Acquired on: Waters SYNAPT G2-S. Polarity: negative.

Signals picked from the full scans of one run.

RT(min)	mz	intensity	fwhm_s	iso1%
7.07	653.261	4.4e2	9	-
7.07	227.130	3.7e2	11	-
7.07	276.127	3.4e2	8	-
7.07	354.191	3.2e2	11	-
7.07	527.032	1.6e2	7	-
7.09	337.037	6.8e2	8	-
7.09	501.097	3.5e2	16	-
7.09	349.162	3.3e2	12	-
7.09	259.027	2.9e2	8	-
7.09	1003.199	2.4e2	7	-
7.09	251.126	2.0e2	6	-
7.09	611.138	1.9e2	6	-
7.11	157.086	2.7e3	12	11
7.11	365.162	1.6e3	5	-
7.11	549.233	1.2e3	3	-
7.11	309.206	8.9e2	4	-
7.11	289.019	7.3e2	14	-
7.11	262.108	6.6e2	5	-
7.11	526.280	4.2e2	6	-
7.11	486.093	3.6e2	19	-
7.11	287.044	3.1e2	8	-
7.11	602.218	2.8e2	6	-
7.11	265.147	2.4e2	14	-
7.12	347.163	1.1e3	7	-
7.12	199.996	6.2e2	21	-
7.12	241.018	4.1e2	9	-
7.12	469.164	2.7e2	12	-
7.14	250.144	2.0e3	13	15
7.14	268.155	8.1e2	5	-
7.14	279.122	4.6e2	10	-
7.14	973.188	2.5e2	56	-
7.14	191.019	2.4e2	17	-
7.14	191.073	1.8e2	10	-
7.17	376.996	1.1e3	8	-
7.17	264.124	6.8e2	5	-
7.17	279.125	4.1e2	11	-
7.17	317.070	2.5e2	8	-
7.17	227.147	2.0e2	9	-
7.19	393.192	3.0e3	7	33
7.19	225.149	2.0e3	6	-
7.19	307.191	9.3e2	3	-
7.19	297.040	6.5e2	5	-
7.19	411.204	4.4e2	6	-
7.19	130.966	4.1e2	14	-
7.19	245.012	2.9e2	30	-
7.20	238.144	2.3e3	4	-
7.20	342.137	1.6e3	21	-
7.20	295.155	1.1e3	5	-
7.20	425.180	9.0e2	7	-
7.20	395.136	5.9e2	8	-
7.20	365.199	3.8e2	7	-
7.20	370.170	2.6e2	10	-
7.20	909.444	2.0e2	7	-
7.22	427.070	2.3e3	6	21
7.22	243.160	1.2e3	3	-
7.22	344.153	5.0e2	32	-
7.22	265.144	3.4e2	6	-
7.22	516.101	2.8e2	10	-
7.22	486.592	2.6e2	8	-
7.22	343.083	2.3e2	7	-
7.24	333.191	9.9e2	5	-
7.24	513.072	6.7e2	7	-
7.24	301.082	5.8e2	11	-
7.24	353.232	4.2e2	3	-
7.24	397.059	3.5e2	6	-
7.24	439.160	3.4e2	9	-
7.24	291.035	2.5e2	8	-
7.24	292.155	2.3e2	7	-
7.24	359.165	2.0e2	11	-
7.24	361.138	1.8e2	15	-
7.24	602.192	1.7e2	12	-
7.26	228.160	1.1e3	4	-
7.26	377.232	8.4e2	6	-
7.26	349.038	4.6e2	6	-
7.26	343.143	3.3e2	6	-
7.26	263.127	3.1e2	16	-
7.26	241.144	2.5e2	9	-
7.26	209.155	2.4e2	5	-
7.26	335.186	2.4e2	4	-
7.26	249.081	2.0e2	15	-
7.27	195.138	1.8e3	4	-
7.27	275.005	1.7e3	11	14
7.27	240.160	1.2e3	4	-
7.27	289.021	1.0e3	18	22
7.27	361.002	4.7e2	8	-
7.27	215.128	4.6e2	7	-
7.27	311.223	4.2e2	10	-
7.27	1033.207	3.0e2	13	-
7.27	381.030	2.4e2	10	-
7.27	515.157	2.2e2	4	-
7.27	835.454	2.1e2	12	-
7.27	348.185	1.9e2	9	-
7.27	197.154	1.9e2	9	-
7.27	611.138	1.9e2	5	-
7.27	344.134	1.8e2	8	-
7.29	268.038	7.2e2	9	-
7.29	253.050	5.3e2	14	-
7.29	835.442	3.3e2	12	-
7.31	226.144	2.3e3	5	-
7.31	252.160	1.6e3	5	-
7.31	328.122	1.1e3	9	-
7.31	277.020	9.9e2	11	-
7.31	369.191	5.8e2	9	-
7.31	319.121	5.4e2	15	-
7.31	481.173	3.5e2	4	-
7.31	237.149	2.5e2	8	-
7.31	285.207	2.1e2	12	-
7.31	281.047	1.8e2	7	-
7.31	228.010	1.7e2	6	-
7.31	211.040	1.7e2	8	-
7.32	553.102	1.4e3	29	30
7.32	582.272	1.0e3	10	37
7.32	361.160	3.2e2	9	-
7.32	356.154	2.5e2	16	-
7.32	224.046	2.2e2	9	-
7.32	313.055	1.9e2	9	-
7.32	289.074	1.8e2	11	-
7.35	593.298	1.4e3	7	-
7.35	290.143	9.8e2	10	-
7.35	365.196	6.7e2	6	-
7.35	325.201	6.2e2	10	-
7.35	500.729	6.1e2	17	-
7.35	675.341	2.6e2	5	-
7.35	187.097	1.9e2	5	-
7.35	377.069	1.8e2	15	-
7.37	267.066	2.0e3	8	-
7.37	253.144	2.0e3	11	18
7.37	231.033	1.2e3	9	-
7.37	252.042	7.6e2	7	-
7.37	393.029	4.9e2	10	-
7.37	254.996	4.9e2	11	-
7.39	377.034	9.1e2	6	-
7.39	353.197	8.0e2	3	-
7.39	264.124	7.3e2	4	-
7.39	413.219	4.2e2	5	-
7.39	473.145	3.7e2	7	-
7.39	309.018	3.5e2	27	-
7.39	313.062	3.5e2	14	-
7.39	323.152	3.2e2	9	-
7.39	407.171	3.1e2	6	-
7.39	575.085	2.7e2	8	-
7.39	283.117	2.6e2	9	-
7.39	337.038	2.5e2	9	-
7.39	573.130	2.3e2	18	-
7.39	478.215	2.3e2	10	-
7.39	367.011	2.1e2	9	-
7.39	195.045	1.6e2	15	-
7.40	473.132	6.7e2	5	-
7.40	288.000	5.5e2	8	-
7.40	251.096	4.6e2	15	-
7.40	393.155	3.1e2	8	-
7.40	265.109	2.9e2	18	-
7.40	312.127	2.3e2	5	-
7.40	300.127	2.0e2	5	-
7.40	1003.192	1.8e2	14	-
7.40	527.094	1.8e2	13	-
7.42	193.087	7.0e2	6	-
7.42	447.242	5.4e2	6	-
7.42	353.033	4.8e2	9	-
7.42	322.115	3.5e2	6	-
7.42	313.066	2.0e2	7	-
7.42	527.040	1.7e2	9	-
7.44	1113.548	2.8e3	4	-
7.44	1067.544	2.1e3	4	66
7.44	164.071	7.3e2	32	-
7.44	240.161	6.1e2	7	-
7.44	940.499	4.0e2	4	-
7.46	380.974	1.6e3	8	28
7.46	647.381	1.2e3	3	-
7.46	353.124	1.1e3	12	19
7.46	314.052	5.5e2	8	-
7.46	344.153	5.3e2	19	-
7.46	370.168	2.0e2	9	-
7.47	174.956	5.5e2	30	-
7.47	215.037	4.0e2	8	-
7.47	147.045	2.6e2	21	-
7.47	533.233	1.9e2	7	-
7.47	1003.208	1.7e2	14	-
7.49	309.134	1.1e3	13	-
7.49	327.218	6.1e2	8	-
7.49	364.998	5.5e2	8	-
7.49	327.051	3.7e2	12	-
7.49	295.119	3.3e2	10	-
7.49	301.019	2.3e2	8	-
7.49	957.476	1.7e2	15	-
7.51	407.008	3.1e3	10	21
7.51	285.039	5.1e2	10	-
7.51	395.204	4.2e2	15	-
7.51	481.183	3.4e2	6	-
7.51	302.141	2.9e2	6	-
7.51	516.103	2.5e2	17	-
7.51	497.082	1.9e2	7	-
7.54	525.246	6.1e2	7	-
7.54	357.143	5.5e2	8	-
7.54	361.165	4.8e2	18	-
7.54	526.248	3.9e2	5	-
7.54	233.117	2.3e2	12	-
7.54	359.164	2.1e2	10	-
7.54	403.175	1.9e2	10	-
7.55	299.055	3.0e3	9	12
